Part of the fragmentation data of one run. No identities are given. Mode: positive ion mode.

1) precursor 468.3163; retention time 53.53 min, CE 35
strong (>30%): 303.1941 450.2947
medium (5-30%): 156.0363 271.2106 287.2994 303.8539 317.1053 394.9544 407.1203 422.1535 424.3794 451.0464 454.3457
weak (<5%): 221.1970 256.2197 298.2000 390.4471 410.3377

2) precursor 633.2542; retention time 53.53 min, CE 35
strong (>30%): 597.2819 615.2630

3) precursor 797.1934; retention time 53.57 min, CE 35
strong (>30%): 271.0206 519.0162
medium (5-30%): 261.1176 549.1033
weak (<5%): 313.2545 403.2478 779.2062

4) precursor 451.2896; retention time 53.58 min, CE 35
strong (>30%): 314.2440 335.1193 407.2281 433.3322
medium (5-30%): 174.8294 271.2886 275.1987 285.1822 289.2106 347.1022 359.8409 363.3606 377.3410 378.2396 390.8735 393.3764 423.2381 434.3972

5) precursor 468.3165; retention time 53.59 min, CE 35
strong (>30%): 303.0591 450.2875
medium (5-30%): 218.8308 271.0438 271.8870 309.3050 334.1295 379.1042 403.2679 410.4393 422.0438 434.4097 436.2368 438.2704 451.1391 454.7295 459.0821 459.8687

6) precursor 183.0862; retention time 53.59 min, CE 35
strong (>30%): 146.9471 164.9909
medium (5-30%): 128.9789 141.8505
weak (<5%): 68.9774

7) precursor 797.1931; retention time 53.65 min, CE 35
strong (>30%): 271.1067 519.0925
medium (5-30%): 549.1088
weak (<5%): 261.0839 313.0687 403.1195 778.4616 779.2715

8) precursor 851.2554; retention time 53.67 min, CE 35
strong (>30%): 271.1024 519.0551
medium (5-30%): 433.1720 603.2052 833.2291
weak (<5%): 520.1050 815.2630

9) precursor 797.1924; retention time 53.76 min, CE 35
strong (>30%): 271.0434 519.1848
medium (5-30%): 261.1731 549.2398 778.5111 779.2800

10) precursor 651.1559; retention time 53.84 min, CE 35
strong (>30%): 271.0643 519.0649
medium (5-30%): 433.1639 565.0886

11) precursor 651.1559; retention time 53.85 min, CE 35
strong (>30%): 271.0812 272.0959 519.0816 520.1521
medium (5-30%): 566.0432
weak (<5%): 433.0875 434.1606 475.1554 476.1569 634.1072

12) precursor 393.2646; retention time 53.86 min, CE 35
strong (>30%): 358.2206 375.1525
medium (5-30%): 177.1439 235.2353 265.2606 278.9914 287.3033 307.1819 309.0965 310.2552 323.1299 334.8843 337.0266 341.3948 347.3793 353.0827 357.1953 367.0381

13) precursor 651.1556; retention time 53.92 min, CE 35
strong (>30%): 271.0883 519.0823
medium (5-30%): 433.1807 565.0673

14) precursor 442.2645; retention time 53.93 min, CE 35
strong (>30%): 294.9138 368.1159 381.8192 398.1086 424.3112
medium (5-30%): 150.1924 213.0300 259.0119 302.3333 332.1653 341.0466 377.3137 378.9082 399.1136 407.2795 414.1561 424.9287 432.6634

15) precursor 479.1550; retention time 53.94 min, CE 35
strong (>30%): 435.3046 460.1451 461.2363
medium (5-30%): 159.0145 201.1355 281.9801 299.3070 301.0718 303.0499 317.3497 331.1155 348.2959 359.0244 397.0521 408.8787 419.3047 433.0578 464.1807

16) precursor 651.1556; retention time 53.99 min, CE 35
strong (>30%): 271.0187 272.0656 519.1039 520.0710
medium (5-30%): 566.1932
weak (<5%): 433.1863 434.1743 476.1430 565.2391

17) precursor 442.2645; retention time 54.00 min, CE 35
strong (>30%): 294.8805 368.7797 375.1997 401.4474 421.0445 424.2092 425.1281
medium (5-30%): 135.1279 179.1603 193.9448 216.7696 276.8482 285.0408 340.1489 341.3137 365.0266 414.4401 427.0815

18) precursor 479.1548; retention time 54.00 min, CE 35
strong (>30%): 321.2439 331.1634 347.1768 374.8849 398.3269 443.2998 460.3330 461.3079
medium (5-30%): 313.1064 327.3483 339.2493 344.1718 376.2914 419.1950 420.2336 433.2141 447.0960 449.1138

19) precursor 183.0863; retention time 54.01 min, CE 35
strong (>30%): 137.0583 146.9948 165.0045
medium (5-30%): 128.9628 141.9429

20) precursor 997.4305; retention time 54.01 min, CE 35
strong (>30%): 432.9581 558.9208 673.4918 979.3015
medium (5-30%): 332.3446 457.3758 519.4272 537.4990 595.1868 628.2541 697.4679 790.2625 796.9349 821.1788 831.5415 835.3207 953.5906 966.6415

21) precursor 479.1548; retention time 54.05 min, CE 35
strong (>30%): 316.8543 435.0859 449.3069 461.1179 462.3555
medium (5-30%): 254.9129 271.2291 297.3494 315.2149 345.1820 379.3445 399.1846 430.6584 431.3999 442.3697 451.4801 459.9189 470.8954

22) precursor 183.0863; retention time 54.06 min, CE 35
strong (>30%): 137.0889 147.0560 164.9790
medium (5-30%): 129.0004 141.9029

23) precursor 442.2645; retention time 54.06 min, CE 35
strong (>30%): 338.8673 354.1458 375.4536 384.6676 399.4008 410.4058 424.3687
medium (5-30%): 177.0903 243.2906 271.0307 279.0086 308.1317 324.0862 341.3182 368.4458 396.4293 403.8243 412.1357

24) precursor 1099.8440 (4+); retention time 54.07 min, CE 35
strong (>30%): 1053.0084 1072.2340 1132.9463 1168.0300 1185.6067 1191.5850 1235.4343 1277.9083 1278.5709 1327.5939 1365.0204 1407.4843 1408.1390
medium (5-30%): 1138.8120 1161.9253 1226.7003 1227.4238 1326.8075

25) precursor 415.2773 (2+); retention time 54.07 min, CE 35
strong (>30%): 367.1960 397.0875 402.2870 432.2620 446.2539 490.3200
medium (5-30%): 133.1350 177.0662 265.0884 323.1963 327.2415 353.2266 358.1537 379.9549 388.3763 454.9858 476.2483 534.3873

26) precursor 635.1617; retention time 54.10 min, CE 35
strong (>30%): 255.0706 503.0712
medium (5-30%): 301.1381 417.0715
weak (<5%): 459.1857 549.0460

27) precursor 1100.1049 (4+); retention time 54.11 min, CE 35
strong (>30%): 1132.8672 1167.9845 1185.5978 1235.8711 1278.3639 1365.2899 1407.5684
medium (5-30%): 980.5702 1053.1888 1072.4685 1133.7407 1138.9578 1161.9521 1191.8031 1226.6404 1227.3766 1327.1818 1408.1713

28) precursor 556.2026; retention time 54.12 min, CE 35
strong (>30%): 238.9860 244.9665 406.1483 537.7056 538.4111
medium (5-30%): 168.8068 227.0410 252.8541 335.3094 394.3812 422.9221 433.1238 465.3170 467.4260 474.5091 503.0595 511.1300 520.4066

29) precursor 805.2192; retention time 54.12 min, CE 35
strong (>30%): 271.0453 519.0963
medium (5-30%): 433.0457 557.1329
weak (<5%): 475.1770

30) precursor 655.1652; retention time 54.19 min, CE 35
strong (>30%): 207.0414 287.0658 369.0563
medium (5-30%): 329.1877 449.2072 636.4842 637.1605
weak (<5%): 272.1827 351.0752 395.0598

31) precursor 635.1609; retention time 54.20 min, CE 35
strong (>30%): 255.0597 503.0878
medium (5-30%): 301.0815 387.0870
weak (<5%): 417.1811 549.1434 616.3284

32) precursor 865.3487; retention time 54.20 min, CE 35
strong (>30%): 271.0827 433.1127
medium (5-30%): 415.2406 519.1132 703.2663 847.1002
weak (<5%): 313.1465 397.2837 685.1708 829.1468

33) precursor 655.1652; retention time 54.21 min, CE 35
strong (>30%): 207.0210 208.1004 287.1106 288.0262 330.1601 369.1111 370.1744 638.2238
medium (5-30%): 291.3409 329.1088 384.2479 396.1174 432.2099 450.2009 483.1135 491.0645 612.3083 637.2667

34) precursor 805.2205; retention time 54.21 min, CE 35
strong (>30%): 271.0536 519.2094
medium (5-30%): 433.1089 557.1078
weak (<5%): 475.1447

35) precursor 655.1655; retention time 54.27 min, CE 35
strong (>30%): 206.9735 287.1156 369.0737
medium (5-30%): 329.0856 351.1544 449.2196 637.1276
weak (<5%): 395.2134 431.1297

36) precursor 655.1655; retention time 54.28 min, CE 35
strong (>30%): 207.1244 208.0871 287.1971 288.0805 330.1367 369.0363 370.1852 638.0873
medium (5-30%): 329.3041 354.1833 366.3891 395.1363 396.0571 431.8700 450.1322 518.3294 598.3659 602.0969

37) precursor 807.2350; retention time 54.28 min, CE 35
strong (>30%): 271.0691 519.0813
medium (5-30%): 433.0869 559.2706
weak (<5%): 475.1309

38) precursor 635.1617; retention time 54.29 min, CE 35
strong (>30%): 255.0807 503.1157
medium (5-30%): 301.1650 387.1323

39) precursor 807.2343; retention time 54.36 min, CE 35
strong (>30%): 271.0681 519.0982
medium (5-30%): 433.0408 559.2711
weak (<5%): 475.2657

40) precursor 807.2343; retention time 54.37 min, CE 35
strong (>30%): 271.0609 272.1420 519.0825 520.1417
medium (5-30%): 433.1108 434.1447 559.1820 560.1684
weak (<5%): 475.0464 722.1566 790.2208

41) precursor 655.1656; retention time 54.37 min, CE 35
strong (>30%): 207.0186 208.0038 287.1597 288.1836 329.1165 330.1220 369.2298 370.1372 638.2094
medium (5-30%): 353.0878 354.2930 395.0103 396.1503 414.0213 432.1199 450.1664 518.2779 589.9258

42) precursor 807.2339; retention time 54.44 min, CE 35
strong (>30%): 271.0951 519.1349
medium (5-30%): 433.1652 559.2220
weak (<5%): 475.1450

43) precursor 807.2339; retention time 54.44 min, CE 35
strong (>30%): 271.1029 272.1100 519.1235 520.1242
medium (5-30%): 433.0632 434.1581 559.2714 560.2900
weak (<5%): 475.0617 790.1758

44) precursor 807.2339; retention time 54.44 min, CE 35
strong (>30%): 271.0866 272.0366 273.1341 519.1017 520.0952 521.1283
medium (5-30%): 433.0376 434.0820 435.1926 561.3193 791.3403
weak (<5%): 560.1799 723.0858

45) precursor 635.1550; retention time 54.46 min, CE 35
strong (>30%): 255.0417 271.1160 503.0212
medium (5-30%): 301.1631 433.1240
weak (<5%): 387.1110

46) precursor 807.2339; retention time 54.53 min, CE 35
strong (>30%): 271.0647 272.0614 519.1348 520.2061
medium (5-30%): 432.9968 434.0782 560.1992
weak (<5%): 476.2018 559.1817 790.2491

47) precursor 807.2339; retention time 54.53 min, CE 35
strong (>30%): 271.0697 272.0549 273.0561 519.1356 520.1600 521.1606
medium (5-30%): 433.0251 434.1249 435.1945 561.2840 791.2723
weak (<5%): 313.2224 477.1757 503.2852 559.2497 560.2424 723.2207

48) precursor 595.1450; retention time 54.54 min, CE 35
strong (>30%): 287.1282 309.1147 329.1623 577.0963
medium (5-30%): 301.0636 395.1630 413.2377 431.2148 541.2015
weak (<5%): 365.1792 449.1170 463.0753 559.0795

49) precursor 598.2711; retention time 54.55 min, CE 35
strong (>30%): 230.9056 248.9184 351.1124 369.1188 386.9644 389.1579 406.8661 424.8900
medium (5-30%): 229.1245 247.0614 260.9756 265.0812 284.9656 303.0988 325.2014 370.9212 405.0060 580.3311

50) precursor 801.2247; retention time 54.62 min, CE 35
strong (>30%): 301.0624
medium (5-30%): 286.0882 783.2743

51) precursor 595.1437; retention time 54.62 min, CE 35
strong (>30%): 287.0950 301.1393 309.1089 329.1318
medium (5-30%): 395.1338 431.2651 463.0490 576.6085 577.2761
weak (<5%): 353.1390 365.2156 433.2880 449.2994 541.0440 559.1812

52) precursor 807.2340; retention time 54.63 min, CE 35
strong (>30%): 271.0891 272.0599 273.1055 519.0793 520.1367 521.1708
medium (5-30%): 433.0292 434.0415 435.1318 561.2681 722.9949 791.3797
weak (<5%): 477.1586 560.1877

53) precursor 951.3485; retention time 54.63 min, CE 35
strong (>30%): 519.2164 933.1942
medium (5-30%): 271.1127 500.8875 549.2166 628.3904 641.3368 642.4206 645.1429 727.4471 771.4339 789.3156 866.2159 885.4024 897.7854 907.5260 915.3484 919.3702

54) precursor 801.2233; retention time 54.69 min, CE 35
strong (>30%): 301.0871
medium (5-30%): 286.1873 783.2668

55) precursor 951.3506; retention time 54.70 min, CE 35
strong (>30%): 271.0842 519.1918 933.2896
medium (5-30%): 302.3379 313.0320 324.1777 525.3635 703.0541 756.4791 780.9544 787.9037 789.4796 819.1581 903.4714 907.4925 932.6103
weak (<5%): 685.5110 771.6551

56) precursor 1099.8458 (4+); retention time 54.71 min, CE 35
strong (>30%): 1053.2159 1072.1284 1132.9827 1138.8964 1168.0923 1185.5439 1235.8730 1278.2964 1327.5111 1364.9766 1407.8475
medium (5-30%): 980.5117 1015.4573 1191.4053 1226.6470 1235.1160 1326.8364 1407.2046

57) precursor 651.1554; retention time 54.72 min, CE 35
strong (>30%): 271.0615 272.1477 519.1432 520.1331
medium (5-30%): 566.0300 634.3254
weak (<5%): 404.1930 433.1312 434.1976 476.1259 565.1401 633.3135

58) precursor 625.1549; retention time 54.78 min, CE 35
strong (>30%): 287.0414 329.1208 339.2024
medium (5-30%): 176.9889 395.0229 606.6258 607.3103
weak (<5%): 413.3038 487.1699

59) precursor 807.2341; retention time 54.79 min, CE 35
strong (>30%): 271.0612 519.1201
medium (5-30%): 433.1331 559.2216

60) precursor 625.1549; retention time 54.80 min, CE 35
strong (>30%): 287.0528 288.1832 329.2867 330.2476 339.1376 340.0961 608.1490
medium (5-30%): 177.1015 178.0352 395.1204 396.2043 450.2365 488.1992 572.1783
weak (<5%): 432.1924 528.1832 582.2004 590.1519

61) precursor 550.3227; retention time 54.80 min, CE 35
strong (>30%): 301.0762 302.0792 532.2850
medium (5-30%): 203.0745 362.4352 363.9967 464.0283 497.2719 505.4046 506.3096 508.7416 514.1445 531.4492 533.3032 533.9130 540.7818
weak (<5%): 325.1442 335.1204

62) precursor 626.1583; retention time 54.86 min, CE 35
strong (>30%): 287.1208 329.0727 330.2039 450.2208 608.2044
medium (5-30%): 288.1917 301.3218 338.6730 339.3041 340.2609 366.0297 395.1388 396.1943 413.1689 414.3654 431.1782 488.2460 606.0921

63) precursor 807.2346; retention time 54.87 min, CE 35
strong (>30%): 271.1017 519.1436
medium (5-30%): 559.2192
weak (<5%): 541.3427

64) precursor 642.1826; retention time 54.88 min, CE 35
strong (>30%): 248.1102 320.9866 510.2789 517.1710 519.1665 560.7933 598.5238 624.3632
medium (5-30%): 425.1568 443.2297 461.0264 554.1767 563.1063 564.9852 606.2343 607.1113 610.2214 612.1469

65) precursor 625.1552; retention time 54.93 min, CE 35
strong (>30%): 287.1124 329.0865 339.0324
medium (5-30%): 177.0898 395.1757 607.0698
weak (<5%): 431.2564

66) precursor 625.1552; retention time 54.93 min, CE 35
strong (>30%): 176.9861 287.0818 288.1331 329.1108 330.1008 339.1028 340.1398 395.2304 607.1276 608.1847
medium (5-30%): 178.0078 396.2542 413.1195 431.1006 449.0701 450.2370 487.2180 488.2385

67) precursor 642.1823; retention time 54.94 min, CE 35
strong (>30%): 479.4714 561.0009 583.3002 598.4741 612.2927 623.1464 624.2916
medium (5-30%): 198.7820 252.8971 445.2330 578.0297 580.3273 582.1804 603.7151 605.3127 609.7875 614.4808 628.2137

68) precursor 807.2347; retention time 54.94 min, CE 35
strong (>30%): 271.0630 519.0947
medium (5-30%): 559.2879
weak (<5%): 541.2953

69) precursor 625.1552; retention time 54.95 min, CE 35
strong (>30%): 287.0834 288.1935 289.1210 330.1412 331.1137 339.0898 340.1689 341.0911 609.1054
medium (5-30%): 177.0831 178.1047 329.1265 366.9048 451.2145 488.5759 555.4042 583.4301 592.3366

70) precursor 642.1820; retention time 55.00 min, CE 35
strong (>30%): 623.3209 624.5330
medium (5-30%): 340.2500 383.3064 459.2840 472.6536 479.2557 510.0648 552.6443 564.1678 570.2751 596.1940 605.8840 608.9689 610.2331 615.3887 625.6270 633.1416

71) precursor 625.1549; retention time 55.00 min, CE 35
strong (>30%): 177.0734 286.9942 288.1162 289.1564 329.2420 339.2178 340.0941 341.0117 609.2625
medium (5-30%): 177.9442 178.9351 331.1882 397.3240 431.2357 433.2228 451.4277 567.5134 595.2704

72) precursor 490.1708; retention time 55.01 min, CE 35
strong (>30%): 309.1019 472.1049 473.2490
medium (5-30%): 146.9314 203.2608 310.1156 325.2633 330.2242 332.0417 337.3779 339.3047 368.6525 409.3890 416.4477 453.8747 464.4004 471.3033 475.0895

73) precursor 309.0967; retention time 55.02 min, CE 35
strong (>30%): 146.9369
medium (5-30%): 165.0522 291.0846
weak (<5%): 137.0714

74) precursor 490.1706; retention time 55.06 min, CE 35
strong (>30%): 473.2680
medium (5-30%): 270.9229 297.0618 309.3738 322.9786 337.2813 353.3043 356.2722 367.3337 378.7731 402.8564 414.2667 415.2621 432.3166 459.3148 461.4194 463.3260 472.2303

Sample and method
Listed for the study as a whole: Petroselinum crispum, blank sample
Mass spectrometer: LTQ-FT (Thermo Fisher Scientific)
Sample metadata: treatment: greenhouse grown, 34S labeled; tissue: shoot; organism: Petroselinum crispum; cultivar: Paramount
Project: LC-MS analysis of parsley
